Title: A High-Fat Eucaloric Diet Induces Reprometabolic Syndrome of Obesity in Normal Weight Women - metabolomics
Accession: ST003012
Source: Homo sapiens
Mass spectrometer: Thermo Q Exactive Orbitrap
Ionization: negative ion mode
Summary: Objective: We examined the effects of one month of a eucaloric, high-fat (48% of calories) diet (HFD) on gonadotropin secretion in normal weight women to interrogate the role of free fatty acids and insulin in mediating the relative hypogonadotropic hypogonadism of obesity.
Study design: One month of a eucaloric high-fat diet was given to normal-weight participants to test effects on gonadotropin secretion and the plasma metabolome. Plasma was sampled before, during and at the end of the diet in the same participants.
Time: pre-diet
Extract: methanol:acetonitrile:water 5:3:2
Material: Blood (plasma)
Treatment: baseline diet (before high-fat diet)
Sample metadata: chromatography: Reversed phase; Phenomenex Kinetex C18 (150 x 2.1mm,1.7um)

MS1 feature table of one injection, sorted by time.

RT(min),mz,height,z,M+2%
1.72,304.928,2.5e4,-,-
1.72,386.873,2.4e4,-,-
1.72,316.927,2.0e4,-,-
1.72,238.846,2.0e4,-,-
1.73,232.059,2.6e5,-,-
1.73,270.935,6.3e4,-,-
1.73,134.046,6.0e4,-,-
1.73,278.902,4.2e4,-,-
1.73,302.912,4.2e4,-,-
1.73,194.936,2.5e4,-,-
1.73,167.045,1.9e4,-,-
1.73,225.070,2.9e5,-,-
1.73,178.066,1.1e5,-,-
1.73,257.066,6.6e4,-,-
1.73,315.128,6.1e4,-,-
1.73,96.959,4.4e4,-,-
1.73,170.056,3.4e4,-,-
1.73,215.129,2.7e4,-,-
1.74,287.044,3.4e5,1,-
1.74,107.024,3.3e5,-,-
1.74,125.034,3.1e5,-,-
1.74,241.039,2.4e5,-,-
1.74,299.071,2.0e5,-,-
1.74,108.019,1.9e5,-,-
1.74,101.034,1.3e5,-,-
1.74,301.060,1.2e5,-,-
1.74,127.112,1.1e5,-,-
1.74,309.026,1.1e5,-,-
1.74,321.148,1.1e5,-,-
1.74,126.030,7.9e4,-,-
1.74,293.052,7.7e4,-,-
1.74,227.129,7.4e4,-,-
1.74,541.266,7.4e4,-,-
1.74,315.182,6.9e4,-,-
1.74,169.061,6.6e4,-,-
1.74,150.030,6.3e4,-,-
1.74,193.073,6.1e4,-,-
1.74,219.077,5.7e4,-,-
1.74,120.019,5.2e4,-,-
1.74,135.030,5.2e4,-,-
1.74,226.068,4.9e4,-,-
1.74,73.039,4.6e4,-,-
1.74,182.056,4.6e4,-,-
1.74,355.032,4.6e4,-,-
1.74,281.031,4.5e4,-,-
1.74,191.057,4.5e4,-,-
1.74,79.029,4.3e4,-,-
1.74,177.967,4.1e4,-,-
1.74,153.030,3.9e4,-,-
1.74,164.071,3.7e4,-,-
1.74,85.039,3.5e4,-,-
1.74,176.046,3.5e4,-,-
1.74,94.003,3.3e4,-,-
1.74,274.917,3.2e4,-,-
1.74,69.016,3.2e4,-,-
1.74,165.041,2.9e4,-,-
1.74,109.003,2.8e4,-,-
1.74,140.034,2.8e4,-,-
1.74,112.003,2.7e4,-,-
1.74,137.054,2.7e4,-,-
1.74,194.057,2.4e4,-,-
1.75,111.019,2.0e5,-,-
1.75,121.039,1.9e5,-,-
1.75,243.160,1.9e5,-,-
1.75,140.045,1.6e5,-,-
1.75,152.046,1.2e5,-,-
1.75,98.035,1.1e5,-,-
1.75,116.049,7.7e4,-,-
1.75,138.030,7.1e4,-,-
1.75,160.051,7.0e4,-,-
1.75,399.186,3.8e4,-,-
1.75,174.067,3.4e4,-,-
1.75,149.035,3.0e4,-,-
1.75,199.097,3.0e4,-,-
1.75,283.155,2.7e4,-,-
1.75,177.041,2.2e4,-,-
1.75,263.628,2.6e5,2,-
1.75,385.170,2.4e5,1,-
1.75,228.160,1.9e5,-,-
1.75,119.024,1.1e5,-,-
1.75,112.039,8.9e4,-,-
1.75,104.024,8.0e4,-,-
1.75,247.137,6.7e4,-,-
1.75,135.019,6.0e4,-,-
1.75,94.028,5.5e4,-,-
1.75,137.046,5.3e4,-,-
1.75,202.073,4.3e4,-,-
1.75,124.039,3.5e4,-,-
1.75,90.008,2.9e4,-,-
1.75,66.008,2.9e4,-,-
1.75,162.030,2.8e4,-,-
1.75,188.057,2.3e4,-,-
1.76,179.071,2.3e5,-,-
1.76,241.145,1.8e5,-,-
1.76,387.186,1.4e5,-,-
1.76,235.974,9.1e4,-,-
1.76,183.102,8.1e4,-,-
1.76,201.113,8.0e4,-,-
1.76,151.062,4.7e4,-,-
1.76,168.077,4.1e4,-,-
1.76,236.971,3.3e4,-,-
1.76,249.080,3.3e4,-,-
1.76,257.925,3.3e4,-,-
1.76,117.045,3.0e4,-,-
1.76,137.071,2.9e4,-,-
1.76,155.107,2.9e4,-,-
1.76,280.622,3.0e5,-,-
1.76,131.081,2.2e5,-,-
1.76,171.048,2.2e5,1,-
1.76,141.091,1.9e5,-,-
1.76,261.153,1.3e5,-,-
1.76,141.127,1.3e5,-,-
1.76,150.946,1.1e5,-,-
1.76,313.120,7.0e4,-,-
1.76,157.061,6.5e4,-,-
1.76,152.938,6.1e4,-,-
1.76,255.160,6.1e4,-,-
1.76,222.872,5.7e4,-,-
1.76,220.960,5.3e4,-,-
1.76,221.958,5.1e4,-,-
1.76,197.118,4.9e4,-,-
1.76,169.123,4.9e4,-,-
1.76,117.066,4.7e4,-,-
1.76,214.939,4.2e4,-,-
1.76,211.060,3.0e4,-,-
1.76,209.118,2.5e4,-,-
1.77,229.054,2.2e5,-,-
1.77,159.113,1.6e5,-,-
1.77,200.923,1.4e5,-,-
1.77,210.913,1.3e5,-,-
1.77,240.161,1.2e5,-,-
1.77,206.929,9.5e4,-,-
1.77,125.071,7.7e4,-,-
1.77,237.062,7.7e4,-,-
1.77,195.086,7.4e4,-,-
1.77,411.185,6.3e4,-,-
1.77,116.923,6.3e4,-,-
1.77,113.071,5.3e4,-,-
1.77,194.876,5.2e4,-,-
1.77,299.062,4.7e4,-,-
1.77,253.145,4.5e4,-,-
1.77,243.909,4.1e4,-,-
1.77,272.884,4.1e4,-,-
1.77,156.077,3.0e4,-,-
1.77,272.901,2.8e4,-,-
1.78,298.943,2.7e5,-,-
1.78,241.092,1.5e5,-,-
1.78,275.169,1.3e5,-,-
1.78,511.292,1.3e5,-,-
1.78,194.940,1.2e5,-,-
1.78,465.250,1.1e5,-,-
1.78,257.176,1.0e5,-,-
1.78,234.976,8.4e4,-,-
1.78,415.218,8.4e4,-,-
1.78,253.057,8.2e4,-,-
1.78,204.913,7.7e4,-,-
1.78,232.979,7.4e4,-,-
1.78,251.096,6.6e4,-,-
1.78,464.302,6.2e4,-,-
1.78,232.925,6.2e4,-,-
1.78,319.195,5.4e4,-,-
1.78,216.919,4.8e4,-,-
1.78,313.079,4.5e4,-,-
1.78,172.062,4.3e4,-,-
1.78,190.073,3.5e4,-,-
1.78,112.998,3.4e4,-,-
1.78,117.018,3.2e4,-,-
1.78,199.133,2.9e5,-,-
1.78,154.946,2.3e5,-,-
1.78,186.055,1.9e5,-,-
1.78,244.908,1.4e5,-,-
1.78,184.949,1.3e5,-,-
1.78,246.905,1.3e5,-,-
1.78,283.192,1.2e5,-,-
1.78,163.967,7.9e4,-,-
1.78,333.211,6.9e4,-,-
1.78,183.138,6.1e4,-,-
1.78,235.046,5.9e4,-,-
1.78,205.073,5.1e4,-,-
1.78,211.134,4.9e4,-,-
1.78,150.961,4.7e4,-,-
1.78,158.126,4.7e4,-,-
1.78,189.058,4.2e4,-,-
1.78,99.007,3.9e4,-,-
1.78,192.911,3.9e4,-,-
1.78,216.089,3.6e4,-,-
1.78,255.108,3.2e4,-,-
1.79,167.019,1.8e5,-,-
1.79,76.968,3.2e5,-,-
1.79,95.979,2.3e5,-,-
1.79,100.984,1.6e5,-,-
1.79,362.970,9.6e4,-,-
1.79,254.961,8.3e4,-,-
1.79,80.024,4.8e4,-,-
1.79,92.032,3.9e4,-,-
1.79,94.040,3.9e4,-,-
1.79,200.104,3.8e4,-,-
1.80,227.041,3.2e5,-,-
1.80,399.222,3.2e5,-,-
1.80,213.149,2.7e5,-,-
